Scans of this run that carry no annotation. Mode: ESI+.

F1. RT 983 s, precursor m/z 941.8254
strong (>30%): 941.8229
medium (5-30%): 856.7399
weak (<5%): 59.0630 59.0721 88.1135 854.5786 856.5490 866.6862 875.7012 881.5955 881.6400 881.7347 881.7704 881.9523 883.7534 883.8041 924.0313

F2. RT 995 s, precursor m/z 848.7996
strong (>30%): 551.5024 575.5021
medium (5-30%): 549.4871 577.5169 603.5328
weak (<5%): 576.5057 663.6198 761.5853 831.7354

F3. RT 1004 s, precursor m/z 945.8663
strong (>30%): 945.8604
medium (5-30%): 88.1137 844.6766
weak (<5%): 59.0637 89.1162 184.0741 825.5776 858.6887 858.7239 879.7316 879.7553 885.5624

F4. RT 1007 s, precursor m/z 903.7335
strong (>30%): 603.5323 604.5367
medium (5-30%): 601.5175 602.5204 605.5466 606.5508 886.7883
weak (<5%): 623.4992

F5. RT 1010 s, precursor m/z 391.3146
strong (>30%): 149.0236
medium (5-30%): 167.0339 279.1594
weak (<5%): 71.0876 113.1332 121.0286 261.1485

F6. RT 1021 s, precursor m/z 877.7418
strong (>30%): 577.5167 578.5203 603.5322 604.5325
medium (5-30%): 575.5006 576.5062 579.5313 580.5333 860.7761
weak (<5%): 597.4855 605.5468 606.5518 692.6501 874.9830

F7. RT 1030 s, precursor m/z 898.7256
strong (>30%): 599.5021 601.5179 881.7573
medium (5-30%): 603.5344
weak (<5%): 184.0732 600.5047 713.6403 863.7518

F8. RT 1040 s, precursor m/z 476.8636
strong (>30%): 88.1128 263.0147 347.9975 356.9299 356.9563 372.9359 398.9731 416.9318 416.9697 417.0000 432.9705
medium (5-30%): 269.0316 345.0897 416.8381 416.9534 417.1552

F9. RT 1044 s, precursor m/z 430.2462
strong (>30%): 88.1134 102.1290 430.2473
medium (5-30%): 344.9831 384.3382
weak (<5%): 89.1172 103.1308 227.0811 262.9795 311.2962 321.2101 322.2131 325.9432 326.0060 369.9123 369.9381 372.1770 395.3388 413.2192 413.3017 413.3522 413.3756

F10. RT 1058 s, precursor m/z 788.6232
strong (>30%): 788.6141
medium (5-30%): 184.0732 603.5339
weak (<5%): 673.6088 690.6458 786.1078

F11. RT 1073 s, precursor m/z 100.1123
strong (>30%): 55.0575 83.0872 100.1141
weak (<5%): 53.0413

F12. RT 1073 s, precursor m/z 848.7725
strong (>30%): 575.4982 848.7658
medium (5-30%): 549.4871 551.4999 577.5204 663.6093
weak (<5%): 576.4996 662.6035 831.7536

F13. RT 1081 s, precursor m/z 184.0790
strong (>30%): 83.0002 101.0097 124.0259 143.0557
medium (5-30%): 84.0842 88.1139 100.0483 101.1097 125.1074
weak (<5%): 59.0634 85.0428 101.1191 111.0020 111.0087 142.0914 143.0163 161.0625

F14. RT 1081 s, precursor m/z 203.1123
strong (>30%): 83.0006 101.0106 143.0562 203.1135
medium (5-30%): 143.0173 161.0680 162.0313 185.0452
weak (<5%): 101.9495 102.0944 123.0885 143.0293 145.0643 186.1150

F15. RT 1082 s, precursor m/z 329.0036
strong (>30%): 98.9863 174.9931 251.0003 252.9979 329.0074
medium (5-30%): 88.1148 176.9909 269.0832 312.1575 312.1753
weak (<5%): 80.9753 102.1296 162.9358 181.0846 232.8563 268.9577 274.8568 312.2102

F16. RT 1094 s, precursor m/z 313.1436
strong (>30%): 91.0556 149.0237 313.1447
medium (5-30%): 205.0870 254.1367 271.9351 294.9291
weak (<5%): 65.0407 88.1136 102.1329 181.0823 212.0809 212.1446 239.0685 253.0361 253.1538 270.9021 296.1954 296.2238

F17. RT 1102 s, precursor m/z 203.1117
strong (>30%): 82.9997 101.0098 143.0567 203.1147
medium (5-30%): 83.9987 125.0267 143.0206 144.0508 161.0658 161.9642 168.1107 186.1200
weak (<5%): 101.9512 101.9645 102.0920 102.9667 111.0085 125.0385 161.0866 162.0035

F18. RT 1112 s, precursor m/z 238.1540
strong (>30%): 88.1136 238.1560
medium (5-30%): 84.0826 98.9788 112.0506 136.9248 137.0707 154.0961 155.0848 159.0362 179.1560 196.1072 196.1417 196.9161 221.1549
weak (<5%): 87.0476 160.0296 161.0686 165.0933 179.0757 196.1614 221.1321

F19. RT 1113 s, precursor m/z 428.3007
strong (>30%): 88.1133 102.1292 271.1572 428.3014
medium (5-30%): 100.1144 219.9904 299.1469 368.0927 383.3288 393.2393
weak (<5%): 201.9871 215.8971 299.1652 307.9340 308.1458 308.2053 324.0311 327.1304 367.9465 368.2051 410.2589 411.1978

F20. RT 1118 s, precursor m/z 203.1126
strong (>30%): 82.9996 101.0091 143.0549 203.1124
medium (5-30%): 101.9513 102.0907 143.0201 161.0654 161.9651
weak (<5%): 60.0450 98.9770 101.9948 102.9542 119.0196 125.0287 140.0731 144.0516 157.0984 161.0951 162.0092 186.0834 186.1077

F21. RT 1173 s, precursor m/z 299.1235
strong (>30%): 130.9385 187.0020 243.0644 299.1277
medium (5-30%): 88.1140 96.9508 156.1021 180.9781 212.1424 239.0348 280.9299 281.2447 282.1417
weak (<5%): 98.9769 102.1293 114.0506 152.9174 194.9223 238.9148 239.0233 257.9712 282.2223

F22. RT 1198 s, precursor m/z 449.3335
strong (>30%): 59.0632 329.0498 366.2073 389.0197
medium (5-30%): 84.0832 88.1124 222.9367 238.9465 282.9453 284.9979 326.9831 327.0226 362.2233 389.1977
weak (<5%): 344.9483

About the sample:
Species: Mus musculus
Material: sciatic nerve
Genotype: db/db
Enos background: +/+
Health: diabetic
Project: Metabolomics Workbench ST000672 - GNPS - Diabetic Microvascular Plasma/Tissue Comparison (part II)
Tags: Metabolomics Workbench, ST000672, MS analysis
